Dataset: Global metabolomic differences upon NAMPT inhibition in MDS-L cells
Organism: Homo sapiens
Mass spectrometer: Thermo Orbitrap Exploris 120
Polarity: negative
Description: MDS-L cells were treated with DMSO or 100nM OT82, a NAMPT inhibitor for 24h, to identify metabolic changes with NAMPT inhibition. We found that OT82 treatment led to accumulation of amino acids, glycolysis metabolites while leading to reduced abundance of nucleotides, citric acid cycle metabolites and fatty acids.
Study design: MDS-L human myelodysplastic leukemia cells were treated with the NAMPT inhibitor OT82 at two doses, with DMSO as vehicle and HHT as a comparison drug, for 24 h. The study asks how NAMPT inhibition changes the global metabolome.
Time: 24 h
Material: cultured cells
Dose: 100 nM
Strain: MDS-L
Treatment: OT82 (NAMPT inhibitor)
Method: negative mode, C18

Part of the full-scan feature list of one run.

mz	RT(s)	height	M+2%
199.098	181	5.3e4	-
641.591	181	4.4e4	-
285.083	181	4.2e4	-
289.093	181	4.1e4	-
366.222	181	3.5e4	-
199.170	181	3.3e4	-
779.571	181	3.1e4	-
73.030	181	2.9e4	-
361.278	181	2.8e4	-
83.050	181	2.6e4	-
136.892	181	3.6e5	-
99.926	181	2.2e5	-
199.061	181	6.6e4	-
115.921	181	6.4e4	-
185.045	181	4.5e4	-
818.592	181	3.7e4	-
113.024	181	3.0e4	-
451.291	181	2.9e4	-
223.028	181	2.9e4	-
283.119	181	2.9e4	-
239.093	181	2.8e4	-
301.093	181	2.8e4	-
323.090	181	2.6e4	-
138.020	181	2.6e4	-
222.121	181	2.5e4	-
171.030	181	4.1e4	-
158.912	181	3.4e4	-
258.864	181	3.1e4	-
102.957	181	3.0e4	-
157.872	181	5.2e4	-
156.001	181	2.7e4	-
759.508	181	2.6e4	-
130.957	182	4.1e4	-
155.035	182	3.5e4	-
68.002	182	4.0e4	-
536.406	182	3.7e4	-
203.074	182	3.3e4	-
196.029	182	5.8e4	-
571.326	182	4.3e4	-
246.106	182	3.1e4	-
513.355	182	3.0e4	-
211.061	182	2.7e4	-
679.546	183	5.7e4	-
313.129	183	3.5e4	-
171.832	183	4.7e4	-
257.176	183	3.7e4	-
122.025	183	2.7e4	-
157.872	184	4.3e4	-
185.045	184	4.1e4	-
99.926	184	1.9e5	-
160.868	184	6.3e4	-
419.239	184	4.4e4	-
130.931	184	4.1e4	-
395.151	184	1.6e5	-
163.040	184	6.1e4	-
301.238	184	6.0e4	-
141.924	184	5.1e4	-
353.210	184	3.8e4	-
291.210	184	3.5e4	-
329.160	184	3.1e4	-
95.025	184	2.7e4	-
155.071	184	2.5e4	-
729.626	184	3.2e5	19
68.996	184	3.0e5	-
511.473	184	2.8e5	-
313.192	184	2.5e5	23
533.455	184	2.5e5	-
495.318	184	1.6e5	-
323.220	184	1.4e5	-
340.211	184	1.3e5	-
569.329	184	9.0e4	-
807.603	184	6.8e4	-
680.477	184	6.1e4	-
168.034	184	5.8e4	-
126.905	184	5.6e4	-
367.269	184	5.6e4	-
588.529	184	5.3e4	-
243.160	184	4.1e4	-
275.114	184	3.7e4	-
122.024	184	3.6e4	-
355.158	184	3.4e4	-
116.893	184	3.4e4	-
166.023	184	3.3e4	-
680.549	184	3.2e4	-
158.911	184	3.0e4	-
379.252	184	2.8e4	-
287.150	184	2.8e4	-
183.066	184	2.7e4	-
181.018	184	2.6e4	-
561.438	185	1.0e5	-
315.145	185	5.3e4	-
789.592	185	4.8e4	-
116.035	185	2.5e4	-
276.054	185	4.0e4	-
671.297	185	3.7e4	-
171.030	185	2.9e4	-
285.134	185	2.9e4	-
201.040	185	2.8e4	-
579.358	185	2.7e4	-
317.124	185	2.6e4	-
136.893	185	4.0e4	-
587.523	185	5.8e4	-
66.018	185	5.2e4	-
145.027	185	3.9e4	-
303.109	185	3.4e4	-
755.527	186	3.6e4	-
199.170	186	3.4e4	-
202.906	186	3.0e4	-
211.988	186	2.6e4	-
116.952	186	2.6e4	-
173.829	186	2.6e4	-
559.471	186	4.8e4	-
392.283	186	3.1e4	-
459.351	186	2.5e4	-
180.034	186	1.2e5	-
249.985	186	5.6e4	-
96.009	186	3.6e4	-
731.437	186	3.3e4	-
327.254	186	2.9e4	-
138.020	186	2.8e4	-
512.362	187	2.8e5	-
363.252	187	2.6e5	-
377.237	187	2.4e5	-
241.072	187	8.7e4	-
421.166	187	7.9e4	-
755.641	187	7.5e4	-
249.153	187	5.6e4	-
618.484	187	5.5e4	-
321.211	187	5.2e4	-
241.996	187	4.8e4	-
521.333	187	4.6e4	-
339.207	187	4.2e4	-
349.236	187	4.0e4	-
421.148	187	3.9e4	-
612.385	187	3.8e4	-
257.067	187	3.7e4	-
121.039	187	3.7e4	-
243.160	187	3.5e4	-
342.178	187	3.1e4	-
345.883	187	3.0e4	-
822.438	187	2.9e4	-
146.908	187	2.9e4	-
345.028	187	2.6e4	-
85.004	187	4.9e4	-
141.924	187	4.2e4	-
227.056	187	3.8e4	-
354.204	187	3.8e4	-
116.909	187	3.6e4	-
199.134	187	3.5e4	-
538.387	187	3.3e4	-
571.326	187	3.3e4	-
220.968	187	3.2e4	-
115.950	187	3.2e4	-
654.441	187	3.1e4	-
116.948	187	3.0e4	-
515.282	187	2.9e4	-
792.576	187	2.9e4	-
473.282	187	2.5e4	-
242.176	187	7.3e4	-
269.103	187	3.4e4	-
343.140	187	2.5e4	-
417.211	187	4.1e4	-
654.461	187	3.9e4	-
158.975	187	3.8e4	-
422.328	187	3.4e4	-
835.533	187	3.2e4	-
249.078	187	3.1e4	-
383.295	187	3.0e4	-
369.268	187	2.7e4	-
171.832	188	5.4e4	-
306.201	188	4.3e4	-
289.129	188	4.1e4	-
117.021	188	2.9e4	-
570.331	188	2.7e4	-
121.030	188	1.0e5	-
157.872	188	4.2e4	-
100.926	188	3.6e4	-
158.912	188	4.2e4	-
614.564	188	3.6e4	-
395.293	188	3.4e4	-
329.124	188	3.1e4	-
87.045	188	2.5e4	-
181.014	188	2.5e4	-
716.524	188	4.3e4	-
858.523	188	3.3e4	-
145.039	188	2.8e4	-
677.550	189	1.4e5	-
884.537	189	8.0e4	-
468.282	189	5.0e4	-
207.012	189	4.3e4	-
171.832	189	4.0e4	-
572.482	189	3.1e4	-
307.095	189	2.7e4	-
596.526	189	2.6e4	-
155.071	189	4.3e4	-
253.217	189	3.6e4	-
149.945	189	2.9e4	-
371.138	189	2.6e4	-
96.020	189	2.6e4	-
705.571	189	4.0e4	-
185.045	189	3.8e4	-
329.161	189	3.2e4	-
227.129	189	2.8e4	-
299.113	189	2.5e4	-
551.363	190	3.9e4	-
272.820	190	2.6e4	-
702.597	190	6.5e4	-
285.098	190	3.9e4	-
320.190	190	3.8e4	-
536.406	190	3.2e4	-
96.009	190	3.2e4	-
84.009	190	3.2e4	-
158.082	190	3.0e4	-
367.215	190	2.9e4	-
585.360	190	2.9e4	-
407.266	190	2.7e4	-
425.306	190	2.6e4	-
671.298	190	2.6e4	-
417.322	190	5.1e4	-
173.118	190	2.7e4	-
366.221	191	5.4e4	-
760.512	191	4.5e4	-
317.124	191	4.4e4	-
115.004	191	4.0e4	-
315.109	191	3.5e4	-
138.890	191	3.4e4	-
701.539	191	2.8e4	-
450.297	191	2.7e4	-
865.571	191	2.5e4	-
425.258	191	2.5e4	-
835.534	191	2.5e4	-
857.518	191	5.4e4	-
392.284	191	3.2e4	-
201.040	191	2.8e4	-
579.358	191	2.8e4	-
172.958	191	2.7e4	-
137.892	191	9.4e4	-
185.045	191	4.5e4	-
171.832	191	3.7e4	-
239.060	191	2.9e4	-
182.989	191	2.7e4	-
116.902	191	2.5e4	-
95.025	191	2.5e4	-
677.449	191	4.2e4	-
395.293	191	3.2e4	-
221.067	191	3.1e4	-
247.082	191	2.7e4	-
137.941	191	2.5e4	-
307.264	192	8.2e4	-
313.078	192	6.1e4	-
137.987	192	4.4e4	-
117.020	192	3.0e4	-
158.912	192	2.9e4	-
165.041	192	3.1e4	-
299.114	192	2.8e4	-
223.020	192	4.9e4	-
257.139	192	4.1e4	-
272.971	192	3.8e4	-
217.108	192	3.4e4	-
116.964	192	2.9e4	-
614.563	192	2.6e4	-
116.945	192	2.5e4	-
143.021	192	2.5e4	-
116.910	192	2.8e4	-
276.058	192	2.5e4	-
301.093	193	2.9e4	-
539.326	193	2.9e4	-
239.092	193	2.8e4	-
112.999	193	2.8e4	-
210.044	193	2.7e4	-
115.950	193	2.7e4	-
128.942	193	5.4e4	-
116.947	193	2.9e4	-
171.832	194	4.6e4	-
158.912	194	3.4e4	-
295.175	194	2.6e4	-
599.544	194	8.6e4	-
678.552	194	6.1e4	-
171.030	194	3.8e4	-
513.355	194	3.4e4	-
272.820	194	2.5e4	-
169.051	194	3.1e4	-
343.140	194	2.6e4	-
269.249	194	3.9e5	-
185.118	194	4.2e4	-
211.060	194	3.2e4	-
570.331	194	2.9e4	-
163.912	194	2.7e4	-
367.270	195	4.8e4	-
135.043	195	4.5e4	-
351.252	195	3.0e4	-
600.547	195	2.9e4	-
837.485	195	2.6e4	-
136.991	195	4.3e4	-
257.067	195	3.3e4	-
128.933	195	3.1e4	-
145.039	195	3.0e4	-
202.906	195	2.5e4	-
351.221	195	3.9e4	-
759.508	195	3.2e4	-
122.024	195	2.7e4	-
169.087	195	2.7e4	-
84.009	195	2.6e4	-
171.832	196	5.2e4	-
321.210	196	3.9e4	-
317.161	196	3.7e4	-
450.297	196	3.1e4	-
453.395	196	3.1e4	-
158.912	196	2.9e4	-
538.387	196	2.9e4	-
399.975	196	3.9e4	-
373.297	196	3.6e4	-
571.326	196	3.0e4	-
285.098	196	2.9e4	-
136.893	196	4.4e4	-
422.328	196	3.6e4	-
134.047	196	2.6e4	-
129.976	196	2.5e4	-
345.155	196	2.5e4	-
302.073	197	3.9e4	-
536.406	197	3.5e4	-
203.074	197	3.1e4	-
329.124	197	2.7e4	-
116.946	197	2.6e4	-
171.832	197	4.2e4	-
403.306	197	4.2e4	-
185.045	197	3.6e4	-
102.957	197	3.4e4	-
307.095	197	3.0e4	-
172.958	197	2.8e4	-
417.322	197	3.1e5	-
393.278	197	1.6e5	-
119.947	197	1.5e5	-
72.993	197	6.5e4	-
301.129	197	3.7e4	-
742.539	197	3.3e4	-
755.526	197	2.6e4	-
166.023	197	3.3e4	-
222.121	197	2.8e4	-
116.952	197	2.5e4	-
119.024	198	3.1e4	-
285.134	198	2.6e4	-
395.275	198	5.6e4	-
157.872	198	4.6e4	-
392.283	198	2.8e4	-
183.066	198	2.7e4	-
138.020	198	2.6e4	-
243.917	198	3.1e4	-
885.547	198	3.7e4	-
297.280	198	3.6e4	-
71.014	198	3.5e4	-
513.355	198	3.4e4	-
680.549	198	3.0e4	-
207.106	198	2.7e4	-
445.239	198	2.6e4	-
257.176	198	2.5e4	-
333.280	199	5.1e4	-
131.071	199	3.0e4	-
156.001	199	2.5e4	-
249.153	199	2.6e4	-
579.358	199	2.6e4	-
538.377	199	3.2e4	-
316.779	199	2.8e4	-
270.252	199	8.2e4	-
189.077	199	3.7e4	-
887.566	199	2.8e4	-
599.544	200	8.6e4	-
222.121	200	4.2e4	-
653.459	200	7.4e4	-
513.365	200	3.3e4	-
180.034	200	1.5e5	-
199.061	200	7.1e4	-
677.449	200	3.9e4	-
249.078	200	3.9e4	-
351.252	200	3.7e4	-
213.113	200	3.1e4	-
121.039	201	4.2e4	-
115.950	201	3.2e4	-
229.145	201	2.8e4	-
213.186	201	2.7e4	-
289.093	201	2.6e4	-
113.061	201	3.7e4	-
764.523	201	3.0e4	-
163.912	201	2.7e4	-
679.317	201	3.2e4	-
531.064	201	3.0e4	-
345.028	201	2.6e4	-
95.025	202	2.6e4	-
289.129	202	4.1e4	-
136.893	202	3.8e4	-
261.098	202	3.2e4	-
116.947	202	3.1e4	-
111.045	202	2.7e4	-
171.832	202	4.9e4	-
96.020	202	3.3e4	-
227.129	202	2.8e4	-
366.222	203	6.7e4	-
177.913	203	3.5e4	-
513.355	203	3.4e4	-
161.022	203	2.6e4	-
